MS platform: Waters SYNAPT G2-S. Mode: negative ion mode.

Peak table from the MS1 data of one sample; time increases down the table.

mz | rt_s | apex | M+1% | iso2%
243.123 | 300 | 1.3e3 | - | -
361.148 | 300 | 1.3e3 | - | -
288.126 | 300 | 3.7e2 | - | -
444.184 | 300 | 3.6e2 | - | -
387.200 | 301 | 3.2e3 | 22 | -
351.016 | 301 | 1.7e3 | - | -
221.079 | 301 | 1.2e3 | - | -
260.096 | 301 | 1.2e3 | 28 | -
199.097 | 301 | 1.1e3 | - | -
195.045 | 301 | 8.5e2 | - | -
223.061 | 301 | 8.0e2 | - | -
221.118 | 301 | 6.7e2 | 16 | -
319.045 | 301 | 6.0e2 | - | -
196.049 | 301 | 3.7e2 | - | -
283.050 | 301 | 3.5e2 | - | -
379.033 | 301 | 3.0e2 | - | -
333.606 | 301 | 2.7e2 | - | -
688.989 | 301 | 2.6e2 | - | -
505.132 | 301 | 2.3e2 | - | -
268.154 | 302 | 1.4e3 | - | -
443.062 | 302 | 7.7e2 | - | -
134.894 | 302 | 5.7e2 | - | -
461.066 | 302 | 4.5e2 | - | -
391.102 | 302 | 3.9e2 | - | -
332.983 | 302 | 2.6e2 | - | -
333.581 | 302 | 2.6e2 | - | -
284.061 | 302 | 2.2e2 | - | -
385.184 | 303 | 3.0e3 | 23 | -
215.107 | 303 | 1.2e3 | - | -
327.082 | 303 | 6.2e2 | - | -
379.044 | 303 | 5.8e2 | 34 | -
337.006 | 303 | 3.3e2 | - | -
136.892 | 303 | 3.2e2 | - | -
204.981 | 303 | 2.5e2 | - | -
226.018 | 303 | 2.5e2 | - | -
511.054 | 303 | 2.3e2 | - | -
333.155 | 303 | 2.2e2 | - | -
246.077 | 303 | 2.1e2 | - | -
457.073 | 304 | 6.0e2 | - | -
365.032 | 304 | 4.6e2 | - | -
245.118 | 304 | 4.6e2 | - | -
333.029 | 304 | 3.9e2 | - | -
227.108 | 304 | 3.6e2 | - | -
352.018 | 304 | 3.4e2 | - | -
286.165 | 304 | 3.3e2 | - | -
432.222 | 304 | 3.3e2 | - | -
333.747 | 304 | 3.3e2 | - | -
167.050 | 304 | 2.9e2 | - | -
175.025 | 304 | 2.6e2 | - | -
566.884 | 304 | 2.1e2 | - | -
387.164 | 305 | 3.4e3 | 19 | -
284.150 | 305 | 9.4e2 | - | -
456.154 | 305 | 6.5e2 | - | -
352.824 | 305 | 5.3e2 | - | -
260.987 | 305 | 3.0e2 | - | -
526.032 | 305 | 2.8e2 | - | -
359.169 | 305 | 2.4e2 | - | -
256.155 | 306 | 1.4e3 | - | -
262.111 | 306 | 6.0e2 | - | -
387.112 | 306 | 5.0e2 | - | -
288.178 | 306 | 2.8e2 | - | -
393.156 | 306 | 2.4e2 | - | -
259.991 | 307 | 3.2e2 | - | -
197.082 | 307 | 3.0e2 | - | -
387.108 | 308 | 6.1e2 | - | -
265.140 | 308 | 2.5e2 | - | -
266.140 | 309 | 2.6e3 | 12 | -
247.838 | 309 | 9.2e2 | - | -
386.086 | 309 | 4.1e2 | - | -
201.113 | 309 | 2.8e2 | - | -
251.095 | 311 | 6.0e2 | - | -
322.843 | 311 | 4.2e2 | - | -
421.110 | 311 | 3.0e2 | - | -
196.052 | 311 | 2.3e2 | - | -
265.143 | 312 | 7.0e2 | - | -
186.929 | 312 | 5.8e2 | - | -
218.979 | 312 | 3.2e2 | - | -
395.875 | 312 | 2.9e2 | - | -
152.895 | 312 | 2.4e2 | - | -
289.164 | 312 | 2.3e2 | - | -
203.128 | 313 | 2.6e3 | 9 | -
379.140 | 313 | 9.4e2 | - | -
448.216 | 313 | 5.0e2 | - | -
240.123 | 313 | 4.5e2 | - | -
193.035 | 313 | 3.6e2 | - | -
284.065 | 313 | 3.5e2 | - | -
361.182 | 313 | 3.0e2 | - | -
481.134 | 313 | 2.6e2 | - | -
212.050 | 313 | 2.5e2 | - | -
272.828 | 313 | 2.2e2 | - | -
452.192 | 314 | 2.2e3 | 21 | 15
483.173 | 314 | 1.1e3 | 20 | -
199.097 | 314 | 1.1e3 | - | -
503.116 | 314 | 7.7e2 | 42 | -
361.185 | 314 | 6.0e2 | - | -
451.155 | 314 | 4.2e2 | - | -
337.018 | 314 | 2.7e2 | - | -
347.206 | 314 | 2.4e2 | - | -
572.139 | 314 | 2.2e2 | - | -
211.043 | 315 | 1.9e3 | - | -
268.037 | 315 | 7.4e2 | - | -
292.002 | 315 | 7.3e2 | - | -
241.882 | 315 | 3.7e2 | - | -
443.191 | 315 | 2.1e2 | - | -
290.105 | 315 | 2.1e2 | - | -
292.995 | 316 | 7.0e2 | - | -
200.129 | 316 | 4.8e2 | - | -
475.083 | 316 | 4.4e2 | - | -
320.151 | 316 | 4.4e2 | - | -
395.169 | 316 | 3.3e2 | - | -
196.098 | 316 | 2.6e2 | - | -
391.194 | 317 | 1.2e3 | - | -
244.998 | 317 | 4.1e2 | - | -
284.149 | 318 | 1.8e3 | - | -
355.138 | 318 | 1.1e3 | - | -
278.139 | 318 | 4.9e2 | - | -
435.220 | 318 | 4.4e2 | - | -
188.986 | 318 | 3.9e2 | - | -
399.165 | 318 | 2.8e2 | - | -
254.856 | 319 | 1.0e3 | - | -
334.131 | 319 | 6.4e2 | - | -
373.184 | 319 | 5.0e2 | - | -
300.862 | 319 | 2.3e2 | - | -
473.141 | 320 | 2.3e3 | 22 | -
116.928 | 320 | 7.1e2 | 13 | -
245.139 | 320 | 6.6e2 | - | -
365.015 | 320 | 4.8e2 | - | -
268.154 | 320 | 3.4e2 | - | -
374.810 | 320 | 2.4e2 | - | -
254.916 | 320 | 2.0e2 | - | -
283.060 | 321 | 1.7e3 | - | -
270.134 | 321 | 5.8e2 | - | -
248.899 | 321 | 5.5e2 | - | -
571.106 | 321 | 4.4e2 | - | -
282.135 | 321 | 3.0e2 | - | -
212.046 | 321 | 2.8e2 | - | -
197.892 | 321 | 2.8e2 | - | -
240.043 | 321 | 2.2e2 | - | -
385.000 | 321 | 2.2e2 | - | -
266.139 | 323 | 1.3e3 | 26 | -
381.099 | 323 | 6.1e2 | 23 | -
263.128 | 323 | 6.0e2 | - | -
196.885 | 323 | 5.4e2 | - | -
459.220 | 323 | 3.6e2 | - | -
245.858 | 323 | 3.5e2 | - | -
163.040 | 323 | 2.3e2 | - | -
315.826 | 323 | 2.1e2 | - | -
306.061 | 324 | 9.3e2 | - | -
259.098 | 324 | 5.4e2 | - | -
432.223 | 324 | 3.4e2 | - | -
254.099 | 324 | 3.3e2 | - | -
433.111 | 325 | 2.3e3 | 24 | -
473.068 | 325 | 1.6e3 | 25 | -
297.040 | 325 | 6.9e2 | - | -
323.076 | 325 | 4.5e2 | - | -
379.141 | 325 | 3.8e2 | - | -
455.094 | 325 | 2.6e2 | - | -
345.153 | 325 | 2.1e2 | - | -
417.210 | 325 | 2.0e2 | - | -
364.019 | 326 | 1.2e3 | - | -
343.914 | 326 | 5.6e2 | - | -
226.917 | 326 | 4.1e2 | - | -
267.122 | 326 | 3.0e2 | - | -
171.103 | 326 | 2.9e2 | - | -
261.007 | 326 | 2.6e2 | - | -
254.915 | 326 | 2.5e2 | - | -
253.143 | 327 | 4.7e2 | - | -
191.143 | 327 | 3.9e2 | - | -
429.166 | 327 | 2.2e2 | - | -
240.125 | 328 | 4.2e2 | - | -
253.144 | 328 | 3.6e2 | - | -
221.079 | 329 | 2.1e3 | - | -
201.113 | 329 | 1.8e3 | - | -
439.158 | 329 | 1.8e3 | 26 | -
232.994 | 329 | 5.7e2 | 27 | -
284.061 | 329 | 3.0e2 | - | -
301.038 | 329 | 2.8e2 | - | -
276.846 | 329 | 2.5e2 | - | -
473.143 | 330 | 1.6e3 | 28 | -
319.044 | 330 | 1.1e3 | - | -
211.097 | 330 | 5.0e2 | - | -
280.117 | 330 | 4.5e2 | - | -
360.109 | 330 | 4.3e2 | - | -
571.106 | 330 | 3.8e2 | - | -
237.055 | 330 | 3.6e2 | - | -
285.171 | 330 | 3.2e2 | - | -
369.116 | 330 | 2.6e2 | - | -
541.024 | 330 | 2.5e2 | - | -
410.125 | 331 | 3.0e3 | 17 | -
491.027 | 331 | 7.3e2 | - | -
113.024 | 331 | 6.7e2 | - | -
527.079 | 331 | 4.9e2 | - | -
245.012 | 331 | 3.8e2 | - | -
351.051 | 331 | 2.3e2 | - | -
509.035 | 332 | 9.2e2 | 32 | 27
130.966 | 332 | 6.6e2 | - | -
411.125 | 332 | 5.9e2 | - | -
272.149 | 332 | 3.0e2 | - | -
478.114 | 332 | 2.3e2 | - | -
180.912 | 333 | 1.9e3 | - | -
